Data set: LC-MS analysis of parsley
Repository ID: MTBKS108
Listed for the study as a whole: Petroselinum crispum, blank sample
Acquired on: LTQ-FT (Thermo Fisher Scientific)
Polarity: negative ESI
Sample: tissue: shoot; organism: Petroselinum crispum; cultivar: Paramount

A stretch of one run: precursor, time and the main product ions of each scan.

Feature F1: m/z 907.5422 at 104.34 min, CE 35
415.100	48
496.385	32
580.537	45
617.497	43
639.156	48
648.052	39
655.748	32
738.710	100
822.574	35
846.779	56
887.725	29
890.025	87
892.807	81
893.891	36

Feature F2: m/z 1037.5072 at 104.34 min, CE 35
567.840	69
709.859	22
866.824	99
886.718	36
892.714	20
895.078	27
935.748	51
978.398	41
979.829	72
1017.953	25
1018.637	22
1019.576	65
1020.413	100
1021.767	24

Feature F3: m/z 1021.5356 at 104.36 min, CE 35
579.298	100
623.707	38
789.857	30
834.409	50
849.655	58
875.580	27
961.182	27
977.994	65
1002.956	72
1005.256	90

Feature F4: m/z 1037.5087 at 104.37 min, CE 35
457.426	28
519.430	35
559.146	28
577.720	50
707.858	59
766.745	39
783.481	29
785.212	87
882.793	37
965.633	26
976.735	22
978.550	85
993.199	100
1019.800	30

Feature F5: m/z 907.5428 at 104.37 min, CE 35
397.253	33
507.651	23
527.527	47
561.029	25
654.759	36
655.464	29
680.634	41
692.668	29
714.780	24
775.089	26
847.124	67
874.877	30
890.492	68
893.987	100

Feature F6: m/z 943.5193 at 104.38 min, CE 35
397.973	42
580.982	54
687.685	40
688.792	58
756.625	76
882.971	39
884.945	36
893.747	34
900.472	100
901.093	52
923.268	40
926.351	63
927.807	90
928.892	34

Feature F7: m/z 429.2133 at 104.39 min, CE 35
143.918	11
158.958	18
159.873	5
160.890	12
161.901	5
175.998	13
176.914	5
393.383	17
396.252	9
409.195	5
410.506	15
411.235	100
414.215	22

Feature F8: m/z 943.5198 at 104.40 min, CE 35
394.186	19
565.310	17
658.324	32
676.352	55
690.885	27
842.065	26
845.895	21
851.643	24
861.453	100
882.273	68
900.383	82
925.808	66
926.744	86
927.797	39

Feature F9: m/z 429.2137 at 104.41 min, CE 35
143.905	8
158.921	15
160.876	9
161.952	8
175.921	10
176.975	6
393.372	15
396.244	11
411.279	100
414.281	25

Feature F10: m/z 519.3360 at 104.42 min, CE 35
265.125	15
475.300	36
476.356	11
501.410	100
502.385	38
503.375	42
504.483	16

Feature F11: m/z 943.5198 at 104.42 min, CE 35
381.725	26
633.409	21
649.939	34
657.036	27
663.530	24
883.789	97
885.656	24
899.772	67
901.211	20
905.229	29
909.002	24
926.925	91
927.950	100
929.681	32

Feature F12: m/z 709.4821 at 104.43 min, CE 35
279.301	100
280.272	28
447.357	16
649.636	5
665.445	4
691.562	16
692.634	7

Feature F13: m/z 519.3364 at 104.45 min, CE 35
265.015	15
475.339	40
476.367	13
501.402	100
502.413	35
503.296	40
504.372	14

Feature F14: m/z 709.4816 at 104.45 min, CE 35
279.253	100
280.259	27
447.283	12
448.248	4
691.550	13
692.613	6

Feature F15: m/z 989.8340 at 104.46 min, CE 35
468.781	27
873.488	20
901.592	25
931.277	13
947.802	21
953.837	23
971.878	100

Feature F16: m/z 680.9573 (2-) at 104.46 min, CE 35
281.032	23
331.077	20
431.071	21
576.780	9
606.392	12
619.836	16
620.727	7
621.725	11
622.728	12
634.745	11
636.300	42
644.633	14
662.620	100
663.513	29

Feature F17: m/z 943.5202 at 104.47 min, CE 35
379.347	10
415.703	9
633.991	10
658.212	10
675.151	12
801.641	11
845.465	11
881.106	53
885.991	22
888.087	15
900.762	26
902.110	20
927.115	24
927.731	100

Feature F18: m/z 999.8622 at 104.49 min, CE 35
615.314	24
675.412	9
853.855	7
899.179	10
927.443	19
941.516	10
944.097	16
946.545	8
957.371	11
958.014	8
965.846	13
974.062	9
983.751	69
984.468	100

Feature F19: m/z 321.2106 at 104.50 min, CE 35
96.930	100
259.242	5
303.285	7

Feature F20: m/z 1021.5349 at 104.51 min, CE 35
439.473	24
538.617	52
544.485	31
579.426	25
580.585	19
661.175	28
748.846	33
768.355	33
805.448	17
934.383	25
936.175	55
961.961	34
978.712	100
986.369	31

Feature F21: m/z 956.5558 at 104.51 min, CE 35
699.879	4
700.725	35
701.713	57
702.601	5
939.812	100
940.486	7
941.150	7

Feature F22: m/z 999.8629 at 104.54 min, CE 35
464.389	11
673.451	19
729.181	12
739.504	17
760.129	14
823.707	10
829.974	10
911.690	23
928.012	15
939.968	10
966.851	18
973.550	15
983.649	100
984.672	36

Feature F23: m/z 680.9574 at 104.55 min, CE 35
281.107	25
331.120	18
381.088	24
431.036	19
481.036	16
606.682	20
621.563	16
622.580	16
634.258	15
636.357	29
637.459	17
644.409	30
662.509	100
663.520	46

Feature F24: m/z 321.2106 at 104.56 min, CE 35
141.050	14
144.849	5
219.054	7
233.226	12
237.121	7
254.982	7
259.053	24
265.262	16
272.955	12
277.205	100
285.048	11
301.192	11
303.128	75
305.119	6

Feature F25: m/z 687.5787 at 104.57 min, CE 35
641.695	100

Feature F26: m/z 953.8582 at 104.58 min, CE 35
699.627	90
937.787	100

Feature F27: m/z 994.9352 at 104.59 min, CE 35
606.575	32
609.343	25
708.622	33
711.577	44
743.405	32
846.024	24
906.396	35
933.696	97
934.912	53
936.812	35
950.743	31
961.435	17
976.809	100
993.323	49

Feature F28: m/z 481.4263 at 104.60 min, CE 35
281.146	6
331.182	4
435.523	24
437.492	34
445.495	11
463.396	100
464.514	5

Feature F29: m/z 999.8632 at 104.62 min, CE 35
745.646	20
777.637	23
793.572	30
841.721	29
912.066	18
955.738	100
956.407	16
957.897	22
981.800	78
982.410	29

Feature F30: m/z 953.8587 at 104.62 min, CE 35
699.609	84
937.798	100

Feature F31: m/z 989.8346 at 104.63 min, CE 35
670.632	80
796.425	49
805.856	27
914.552	100
938.966	96
954.925	30
971.925	25
972.939	36

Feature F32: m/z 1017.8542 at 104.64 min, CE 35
397.293	36
507.608	39
531.651	64
549.841	56
669.808	50
687.454	87
699.928	84
759.813	47
857.388	53
859.234	42
939.173	94
940.075	39
999.729	64
1001.771	100

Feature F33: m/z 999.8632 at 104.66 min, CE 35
414.413	10
579.531	19
723.862	22
890.724	29
914.600	27
938.995	18
941.972	29
955.124	14
964.009	13
981.992	49
982.901	100

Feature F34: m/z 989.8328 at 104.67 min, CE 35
397.970	25
541.174	24
715.629	57
731.926	60
840.281	46
945.376	31
946.638	44
964.652	30
972.565	100

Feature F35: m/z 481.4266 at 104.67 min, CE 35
421.498	6
423.282	10
435.439	20
437.465	22
445.341	5
463.455	100

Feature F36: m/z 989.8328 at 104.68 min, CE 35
358.315	50
379.696	32
699.406	19
702.758	48
721.736	47
858.083	36
883.415	24
901.974	27
929.852	87
934.049	24
947.854	47
953.132	19
973.230	67
973.920	100

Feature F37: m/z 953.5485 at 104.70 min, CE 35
699.636	91
937.837	100

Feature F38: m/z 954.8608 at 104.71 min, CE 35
699.672	24
700.660	66
938.217	10
938.910	100

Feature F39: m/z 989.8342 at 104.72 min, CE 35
379.288	31
497.140	40
512.911	33
729.558	81
736.588	40
786.002	36
893.864	34
912.257	38
929.915	26
931.724	100
933.995	68
955.464	62
958.357	49
973.787	58

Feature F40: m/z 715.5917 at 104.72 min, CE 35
461.313	44
699.680	100

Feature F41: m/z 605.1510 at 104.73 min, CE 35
269.057	100
311.099	4
443.120	5
473.212	44
543.621	4
545.185	46
559.352	4
560.419	6
561.546	10
563.157	87
587.467	10

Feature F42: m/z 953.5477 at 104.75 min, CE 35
699.675	81
937.800	100

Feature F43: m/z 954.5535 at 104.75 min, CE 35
699.633	79
700.647	16
937.172	6
937.818	100
938.853	18

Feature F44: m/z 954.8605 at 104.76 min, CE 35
699.607	28
700.734	75
938.309	16
938.964	100

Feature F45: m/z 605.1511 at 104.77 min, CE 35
269.141	100
311.084	6
473.196	36
545.221	43
561.322	11
563.211	65
587.496	9

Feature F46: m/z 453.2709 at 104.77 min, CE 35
395.249	8
407.342	100
408.404	12
409.441	22
417.431	5
434.879	27

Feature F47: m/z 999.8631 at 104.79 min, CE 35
373.459	53
431.379	20
558.852	10
685.554	39
764.901	23
790.157	26
831.390	47
926.893	33
941.396	12
944.302	14
957.053	34
957.980	28
982.666	100
983.624	22

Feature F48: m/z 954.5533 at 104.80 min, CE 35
699.589	95
700.643	26
937.775	100
938.864	37

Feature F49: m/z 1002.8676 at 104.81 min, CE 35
546.490	23
623.116	40
651.733	13
713.369	19
733.537	25
802.647	27
890.843	17
893.046	19
915.049	13
942.819	20
958.958	29
984.571	100
987.445	49

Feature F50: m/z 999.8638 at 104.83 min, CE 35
577.724	36
668.308	30
780.558	20
799.628	44
800.619	24
839.384	46
862.906	68
934.649	89
954.365	40
957.897	26
983.136	52
983.886	100

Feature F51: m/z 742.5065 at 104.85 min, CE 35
412.244	100
724.541	12

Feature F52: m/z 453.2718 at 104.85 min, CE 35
389.437	6
391.334	43
393.303	9
395.485	7
407.296	100
409.485	23
434.352	10
435.433	87

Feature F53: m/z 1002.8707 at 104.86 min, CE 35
342.310	23
535.398	25
578.029	60
701.875	18
742.655	27
871.534	17
876.806	18
940.729	32
944.369	68
957.998	20
984.920	100
985.736	21
990.888	18
995.525	37

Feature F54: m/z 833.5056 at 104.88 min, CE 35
579.567	22
633.634	10
729.835	9
753.733	10
771.658	16
773.776	29
775.812	14
779.647	21
787.506	58
788.767	17
789.849	28
814.510	35
815.573	100
817.597	13

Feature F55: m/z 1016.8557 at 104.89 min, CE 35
760.670	21
761.376	23
762.497	37
854.385	26
880.409	40
882.010	37
926.066	57
942.368	22
956.763	27
973.430	24
998.671	100
1000.204	47
1000.976	74
1001.662	22

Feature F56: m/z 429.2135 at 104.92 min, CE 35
143.966	8
158.952	13
160.982	9
161.928	5
175.917	11
176.948	6
369.198	4
393.387	19
396.177	9
410.454	14
411.318	100
414.265	29

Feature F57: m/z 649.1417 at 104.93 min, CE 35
395.188	10
561.404	9
587.537	60
591.448	17
594.445	21
603.643	48
604.544	26
605.531	86
606.883	8
612.543	12
613.331	14
630.548	29
631.646	100
633.513	18

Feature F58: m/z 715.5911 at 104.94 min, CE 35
461.446	48
699.666	100

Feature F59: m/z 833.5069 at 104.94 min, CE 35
578.782	19
771.208	21
772.015	15
773.719	43
775.549	17
779.496	26
786.862	17
787.522	65
789.681	36
796.670	15
814.830	27
815.830	100
816.762	36
817.613	20

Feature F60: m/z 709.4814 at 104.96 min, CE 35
279.242	100
280.336	17
447.244	14
691.601	9

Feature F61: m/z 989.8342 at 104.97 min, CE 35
331.172	52
364.324	51
645.475	56
657.111	58
706.492	35
751.678	82
807.927	44
829.981	35
831.903	40
915.131	60
926.806	56
929.991	99
945.348	56
971.925	100

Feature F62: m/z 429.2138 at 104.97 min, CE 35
143.927	12
158.927	11
160.811	7
175.948	10
176.946	6
393.255	24
396.348	10
399.179	6
410.367	12
411.256	100
414.280	30

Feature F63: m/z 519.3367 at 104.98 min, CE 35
265.031	15
475.334	36
476.459	10
501.417	100
502.378	33
503.351	43
504.464	15

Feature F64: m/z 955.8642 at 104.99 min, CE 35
700.248	16
701.081	19
701.725	58
939.891	100

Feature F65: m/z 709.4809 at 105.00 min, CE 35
279.223	100
280.219	24
447.270	14
691.555	10

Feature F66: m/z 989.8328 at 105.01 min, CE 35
759.365	60
760.162	100
817.995	48
838.822	48
857.648	25
928.090	76
929.057	57
959.886	37
971.623	57
974.009	74

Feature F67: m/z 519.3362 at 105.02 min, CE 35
265.041	15
475.358	33
476.335	12
501.395	100
502.522	41
503.417	34
504.430	16

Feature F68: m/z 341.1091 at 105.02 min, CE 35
112.959	10
118.910	10
142.963	9
160.913	9
179.022	47
267.232	10
279.289	43
281.115	12
283.165	9
295.331	25
297.350	53
305.323	14
322.306	8
323.348	100

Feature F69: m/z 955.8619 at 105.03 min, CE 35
700.399	48
701.567	100
938.341	6
939.368	15
939.971	99

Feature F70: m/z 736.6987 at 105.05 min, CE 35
455.010	100

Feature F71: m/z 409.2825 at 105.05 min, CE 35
347.583	8
362.624	18
363.627	13
365.383	9
391.270	100

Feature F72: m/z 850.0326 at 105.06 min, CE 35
391.427	99
585.330	100
637.786	40
785.118	31
831.565	70

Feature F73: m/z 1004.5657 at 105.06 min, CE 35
451.535	60
862.862	26
914.075	80
935.428	47
985.081	36
985.896	100

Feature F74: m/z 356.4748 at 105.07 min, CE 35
238.052	90
283.218	100
294.766	36
311.946	65
312.866	28
340.814	61

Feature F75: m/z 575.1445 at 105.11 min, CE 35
501.143	17
519.153	4
531.037	100

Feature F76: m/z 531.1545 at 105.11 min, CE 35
457.164	40
475.138	14
484.906	6
487.124	12
501.167	100
519.084	37

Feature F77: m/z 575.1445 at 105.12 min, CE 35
501.079	15
502.236	10
519.102	5
531.076	100
532.100	47

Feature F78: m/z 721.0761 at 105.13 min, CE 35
531.163	7
575.059	54
603.063	10
645.890	6
647.016	87
674.874	6
676.049	17
676.957	100
697.527	4

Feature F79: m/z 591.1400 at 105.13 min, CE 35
459.082	8
501.213	28
503.118	100
519.146	6
544.935	9
547.015	82

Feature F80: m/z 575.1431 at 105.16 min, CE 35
457.303	4
501.047	21
519.173	6
528.948	4
530.553	24
531.187	100

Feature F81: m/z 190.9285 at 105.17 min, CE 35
146.875	100

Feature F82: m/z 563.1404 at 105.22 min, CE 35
269.036	100
311.086	5
431.266	14
443.103	5
501.049	5
516.709	6
518.715	6
519.419	6

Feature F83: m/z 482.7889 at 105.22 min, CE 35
336.866	100
408.779	5
437.029	5
438.651	27
464.819	5

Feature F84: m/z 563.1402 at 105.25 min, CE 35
269.142	100
311.023	5
431.225	24
443.152	5
516.868	5
518.733	6
519.675	7
539.878	5
544.816	5

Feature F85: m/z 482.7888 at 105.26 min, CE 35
190.963	6
292.948	4
336.863	100
408.805	4
436.887	5
464.092	4

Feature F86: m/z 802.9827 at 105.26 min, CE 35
640.862	5
670.925	43
712.835	26
717.069	36
756.909	100
758.063	6
759.010	10
774.146	5
784.619	4

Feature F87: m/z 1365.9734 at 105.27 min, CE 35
1105.878	43
1205.850	100
1281.913	7
1319.153	14
1321.343	4
1345.945	5
1347.972	11

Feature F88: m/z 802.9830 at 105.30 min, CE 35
653.019	4
671.041	25
712.883	28
716.950	23
756.828	100
758.710	20
780.901	5

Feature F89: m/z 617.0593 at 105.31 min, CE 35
268.985	100
347.101	27
395.043	39
425.043	11
470.726	9
485.150	79
570.989	22
571.915	11
572.989	44
584.961	13
586.407	10
593.752	17
594.816	11
598.932	19

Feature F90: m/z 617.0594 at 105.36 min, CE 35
269.128	100
347.086	23
395.031	22
425.164	17
467.063	13
485.128	82
497.110	13
527.072	12
570.973	31
572.544	29
573.641	15
585.066	12
587.109	22
598.436	13

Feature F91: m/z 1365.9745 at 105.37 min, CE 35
1105.990	8
1205.911	100
1333.096	5
1342.395	4

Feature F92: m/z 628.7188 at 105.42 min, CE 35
482.567	100
484.670	18
516.112	16
538.469	16
554.523	25
556.798	19
582.500	38
583.316	25
584.631	63
585.326	22
586.005	25
601.728	17
610.720	67
615.380	16

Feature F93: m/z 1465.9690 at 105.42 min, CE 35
1164.807	8
1220.515	17
1305.819	100
1350.894	17
1375.122	9
1375.927	14
1388.042	6
1425.756	18
1438.578	17

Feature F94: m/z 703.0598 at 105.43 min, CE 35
604.786	16
618.020	69
621.422	17
623.423	22
641.766	16
642.841	29
655.317	18
660.669	27
662.701	44
665.918	40
676.613	44
679.837	30
682.064	100
690.376	25
